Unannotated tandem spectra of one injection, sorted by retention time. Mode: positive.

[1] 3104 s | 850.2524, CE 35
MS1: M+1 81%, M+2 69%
m/z | intensidad
253.135 | 52
267.075 | 265
268.940 | 62
281.096 | 157
282.319 | 173
325.199 | 86
327.181 | 47
341.015 | 147
355.134 | 681
356.135 | 426
357.111 | 188
370.975 | 191
428.951 | 185
430.242 | 86
444.973 | 105
445.931 | 145
447.020 | 154
502.763 | 135
503.956 | 95
504.760 | 72
518.893 | 68
577.424 | 121
578.346 | 86
735.790 | 52
739.726 | 62
815.387 | 1000
815.995 | 232
816.634 | 949

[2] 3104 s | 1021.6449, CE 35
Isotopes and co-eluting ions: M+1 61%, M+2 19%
m/z | intensidad
423.278 | 52
495.345 | 182
496.438 | 36
549.449 | 236
550.496 | 33
569.430 | 40
695.463 | 1000
696.474 | 106
749.456 | 595
750.457 | 89
895.573 | 299
896.520 | 44

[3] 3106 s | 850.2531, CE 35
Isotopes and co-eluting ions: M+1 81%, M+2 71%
m/z | intensidad
249.109 | 38
251.090 | 46
267.046 | 137
281.132 | 291
296.883 | 44
325.129 | 70
341.085 | 142
355.025 | 1000
370.449 | 33
371.065 | 167
428.973 | 235
444.888 | 255
502.924 | 229
518.776 | 85
576.458 | 126
813.761 | 85
814.459 | 560

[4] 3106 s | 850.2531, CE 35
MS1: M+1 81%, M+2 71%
m/z | intensidad
251.317 | 38
265.044 | 57
266.952 | 206
281.023 | 238
281.903 | 89
296.971 | 33
325.040 | 118
341.050 | 212
355.095 | 1000
356.123 | 217
370.829 | 226
372.045 | 92
415.140 | 41
428.923 | 284
430.239 | 79
445.014 | 360
502.772 | 255
518.853 | 128
523.368 | 32
576.621 | 91
577.776 | 40
592.420 | 78
637.601 | 32
787.559 | 34
791.191 | 35
813.919 | 413
814.733 | 990
815.670 | 469

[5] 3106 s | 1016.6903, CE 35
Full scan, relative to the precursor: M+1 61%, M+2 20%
m/z | intensidad
327.237 | 397
401.208 | 180
527.388 | 626
601.328 | 109
655.311 | 41
727.292 | 1000
729.238 | 35
855.358 | 233
999.218 | 93

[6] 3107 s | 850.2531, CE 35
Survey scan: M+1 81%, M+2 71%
m/z | intensidad
266.326 | 40
267.294 | 105
268.199 | 76
281.118 | 208
282.017 | 61
283.195 | 57
324.865 | 106
327.220 | 54
355.154 | 779
356.087 | 405
357.151 | 112
370.894 | 125
372.067 | 145
428.912 | 143
430.032 | 92
431.124 | 95
444.841 | 96
445.968 | 273
502.916 | 60
503.831 | 151
518.878 | 54
520.880 | 47
577.600 | 41
593.869 | 60
810.929 | 43
814.986 | 1000
815.680 | 954
816.615 | 504

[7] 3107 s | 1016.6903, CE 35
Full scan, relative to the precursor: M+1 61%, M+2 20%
m/z | intensidad
327.288 | 433
401.305 | 137
527.328 | 666
528.345 | 61
601.187 | 86
655.152 | 40
727.340 | 1000
728.386 | 83
729.334 | 44
837.140 | 31
855.316 | 232
856.345 | 33
999.093 | 123

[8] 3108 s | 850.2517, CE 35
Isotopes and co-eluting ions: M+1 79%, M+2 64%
m/z | intensidad
251.067 | 54
265.183 | 40
267.069 | 154
281.026 | 324
297.017 | 39
325.080 | 65
340.985 | 143
355.034 | 1000
370.915 | 275
428.946 | 232
444.888 | 333
502.880 | 255
518.798 | 98
576.520 | 120
592.611 | 33
814.395 | 662

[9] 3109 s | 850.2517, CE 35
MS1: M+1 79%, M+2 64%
m/z | intensidad
249.064 | 40
265.070 | 47
267.169 | 132
268.168 | 31
281.129 | 213
282.210 | 33
297.838 | 36
298.873 | 34
325.058 | 95
326.282 | 30
341.057 | 111
355.055 | 863
356.218 | 176
358.413 | 60
370.954 | 110
372.295 | 66
428.988 | 308
444.862 | 301
462.666 | 37
502.880 | 185
518.736 | 71
519.950 | 50
576.376 | 65
577.600 | 44
813.552 | 141
814.461 | 1000
815.536 | 392
832.616 | 30

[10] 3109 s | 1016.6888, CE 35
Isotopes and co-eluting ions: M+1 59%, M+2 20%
m/z | intensidad
401.288 | 171
527.324 | 643
601.401 | 98
727.321 | 1000
729.285 | 46
855.277 | 163
998.946 | 116

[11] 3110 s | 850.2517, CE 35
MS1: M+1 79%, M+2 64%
m/z | intensidad
267.085 | 51
269.164 | 57
281.134 | 127
282.307 | 48
341.122 | 60
342.232 | 79
354.894 | 410
356.165 | 230
357.183 | 93
371.416 | 80
372.297 | 94
373.281 | 41
429.076 | 107
430.058 | 87
430.890 | 34
444.192 | 51
444.988 | 115
445.961 | 109
503.061 | 152
504.067 | 78
504.927 | 86
814.523 | 128
815.411 | 1000
816.599 | 534
833.473 | 45
834.550 | 45

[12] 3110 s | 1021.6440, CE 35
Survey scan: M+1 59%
m/z | intensidad
423.341 | 70
495.329 | 222
549.450 | 299
695.475 | 1000
696.404 | 108
749.501 | 562
750.475 | 71
895.536 | 284
896.494 | 42

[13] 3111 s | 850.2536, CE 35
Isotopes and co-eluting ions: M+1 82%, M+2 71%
m/z | intensidad
251.028 | 40
267.093 | 143
281.118 | 326
296.954 | 35
325.133 | 62
341.114 | 131
355.066 | 1000
371.094 | 192
428.928 | 236
444.904 | 238
502.880 | 248
518.856 | 93
576.683 | 138
813.655 | 76
814.535 | 579
815.494 | 39

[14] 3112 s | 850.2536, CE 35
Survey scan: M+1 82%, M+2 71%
m/z | intensidad
251.070 | 31
266.236 | 76
267.155 | 166
281.087 | 406
282.134 | 68
327.134 | 55
340.910 | 172
341.880 | 37
355.067 | 857
356.067 | 240
370.955 | 266
371.873 | 63
417.373 | 64
429.117 | 143
429.920 | 49
444.910 | 172
445.847 | 85
503.102 | 124
518.722 | 91
576.227 | 32
813.444 | 59
814.081 | 476
814.878 | 1000
815.821 | 235

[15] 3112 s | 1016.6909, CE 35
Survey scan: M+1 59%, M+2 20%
m/z | intensidad
327.297 | 514
401.239 | 212
527.335 | 874
601.219 | 140
655.312 | 58
726.841 | 215
727.476 | 1000
729.426 | 53
837.039 | 37
854.675 | 59
855.505 | 246
998.903 | 182

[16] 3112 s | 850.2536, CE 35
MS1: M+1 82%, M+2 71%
m/z | intensidad
267.159 | 109
281.168 | 206
282.093 | 162
283.175 | 105
298.141 | 68
299.089 | 45
327.190 | 36
340.954 | 34
355.058 | 499
356.053 | 278
356.982 | 104
370.910 | 123
372.069 | 109
428.896 | 141
429.882 | 147
431.108 | 73
444.826 | 117
445.961 | 97
502.677 | 89
503.855 | 116
519.045 | 79
576.633 | 128
577.473 | 59
593.803 | 60
800.227 | 42
815.077 | 891
815.681 | 1000
816.650 | 562

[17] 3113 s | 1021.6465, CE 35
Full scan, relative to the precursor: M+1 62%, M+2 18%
m/z | intensidad
423.273 | 48
495.326 | 222
549.333 | 247
623.334 | 30
695.484 | 1000
696.579 | 74
749.452 | 513
750.469 | 85
895.527 | 239
896.721 | 39

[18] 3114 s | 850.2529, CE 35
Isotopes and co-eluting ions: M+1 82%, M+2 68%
m/z | intensidad
249.050 | 48
251.123 | 45
267.093 | 161
281.173 | 349
296.995 | 41
325.016 | 84
341.024 | 181
355.032 | 1000
370.895 | 266
429.009 | 280
444.940 | 300
502.817 | 315
518.971 | 88
575.989 | 38
576.677 | 122
813.779 | 70
814.517 | 594

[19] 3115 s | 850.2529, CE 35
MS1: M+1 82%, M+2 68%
m/z | intensidad
249.171 | 32
267.103 | 168
281.035 | 347
282.296 | 31
296.987 | 45
324.995 | 43
341.041 | 194
342.080 | 31
355.060 | 988
356.050 | 189
370.891 | 151
428.907 | 173
430.120 | 34
444.971 | 264
502.892 | 320
504.014 | 78
518.930 | 53
576.013 | 37
576.726 | 41
798.705 | 41
813.468 | 217
814.566 | 1000
815.666 | 259
832.384 | 32

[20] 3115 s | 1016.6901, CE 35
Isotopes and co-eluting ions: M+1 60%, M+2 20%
m/z | intensidad
327.380 | 372
401.260 | 141
527.388 | 629
601.430 | 110
655.186 | 53
727.365 | 1000
855.278 | 277
998.573 | 38
999.288 | 51

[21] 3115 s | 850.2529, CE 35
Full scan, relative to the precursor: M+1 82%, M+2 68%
m/z | intensidad
251.177 | 63
267.112 | 167
268.145 | 105
281.207 | 121
282.169 | 95
283.318 | 52
325.210 | 95
326.055 | 56
341.038 | 131
342.188 | 36
346.911 | 42
355.052 | 413
356.208 | 351
357.121 | 218
371.081 | 87
372.011 | 111
373.094 | 34
428.367 | 51
428.983 | 97
430.147 | 71
445.149 | 110
503.844 | 52
505.144 | 80
593.875 | 36
764.746 | 35
814.663 | 240
815.687 | 1000
816.592 | 725

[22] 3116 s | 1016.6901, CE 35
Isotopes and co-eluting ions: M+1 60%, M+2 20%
m/z | intensidad
327.240 | 466
328.357 | 43
401.301 | 152
527.258 | 751
528.314 | 121
601.281 | 102
655.353 | 57
727.305 | 1000
728.426 | 164
729.390 | 38
836.993 | 40
854.778 | 45
855.440 | 173
856.349 | 40
999.149 | 167

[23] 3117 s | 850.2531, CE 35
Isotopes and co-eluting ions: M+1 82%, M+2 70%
m/z | intensidad
249.103 | 35
251.042 | 56
265.107 | 36
267.053 | 152
281.149 | 336
296.957 | 47
325.130 | 74
341.021 | 151
355.081 | 1000
370.986 | 264
428.976 | 243
444.883 | 279
502.824 | 254
518.845 | 86
576.092 | 34
576.814 | 112
813.454 | 56
814.569 | 586

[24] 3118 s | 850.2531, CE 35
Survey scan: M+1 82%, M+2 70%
m/z | intensidad
267.067 | 159
281.105 | 221
282.337 | 43
325.126 | 53
341.094 | 140
342.175 | 33
355.007 | 808
356.220 | 73
371.102 | 110
415.073 | 79
428.975 | 181
430.136 | 53
444.756 | 91
502.788 | 130
503.808 | 95
519.321 | 33
519.965 | 40
576.247 | 85
576.925 | 31
814.397 | 1000
815.652 | 646

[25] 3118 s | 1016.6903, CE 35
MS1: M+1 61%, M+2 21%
m/z | intensidad
327.249 | 375
401.291 | 190
527.269 | 729
601.359 | 139
655.204 | 44
727.262 | 1000
729.280 | 40
855.345 | 229
999.011 | 100

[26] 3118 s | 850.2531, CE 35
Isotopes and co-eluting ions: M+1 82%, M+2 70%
m/z | intensidad
265.829 | 36
266.969 | 38
281.136 | 50
282.044 | 40
297.201 | 35
325.313 | 45
326.088 | 39
327.156 | 33
341.287 | 113
342.418 | 37
343.039 | 108
355.187 | 461
356.106 | 180
357.029 | 193
371.079 | 65
428.895 | 122
429.890 | 81
444.961 | 65
445.927 | 123
446.769 | 38
462.915 | 40
502.910 | 110
503.993 | 63
594.897 | 35
802.768 | 35
814.205 | 41
815.323 | 709
816.546 | 1000

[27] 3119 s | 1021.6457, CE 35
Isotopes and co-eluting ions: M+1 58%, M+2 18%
m/z | intensidad
423.298 | 39
495.247 | 227
549.390 | 226
695.422 | 1000
696.568 | 109
749.518 | 509
750.556 | 88
895.547 | 243
896.543 | 41

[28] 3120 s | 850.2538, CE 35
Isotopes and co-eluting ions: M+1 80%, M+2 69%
m/z | intensidad
250.972 | 54
267.128 | 167
281.073 | 317
296.887 | 53
325.045 | 69
341.045 | 151
355.058 | 1000
370.339 | 36
370.967 | 188
429.012 | 230
444.383 | 33
444.988 | 266
502.870 | 231
518.895 | 68
576.120 | 54
576.759 | 79
813.574 | 87
814.495 | 545

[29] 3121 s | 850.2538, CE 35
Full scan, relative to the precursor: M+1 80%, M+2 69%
m/z | intensidad
251.204 | 47
267.153 | 151
268.163 | 43
281.168 | 418
282.168 | 143
296.956 | 66
324.934 | 68
341.100 | 183
355.104 | 1000
356.023 | 358
370.872 | 442
372.043 | 89
428.991 | 327
430.070 | 66
444.858 | 345
445.802 | 90
497.328 | 33
502.184 | 41
502.845 | 452
518.838 | 59
576.692 | 188
577.783 | 54
717.559 | 43
797.882 | 51
812.531 | 37
813.875 | 406
814.665 | 976
815.485 | 407

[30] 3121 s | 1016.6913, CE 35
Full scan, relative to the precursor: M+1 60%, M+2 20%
m/z | intensidad
327.277 | 379
401.325 | 193
527.332 | 668
601.264 | 117
655.220 | 31
727.354 | 1000
855.454 | 209
998.893 | 138

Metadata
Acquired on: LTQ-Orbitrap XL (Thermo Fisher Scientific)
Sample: blank or medium control
Data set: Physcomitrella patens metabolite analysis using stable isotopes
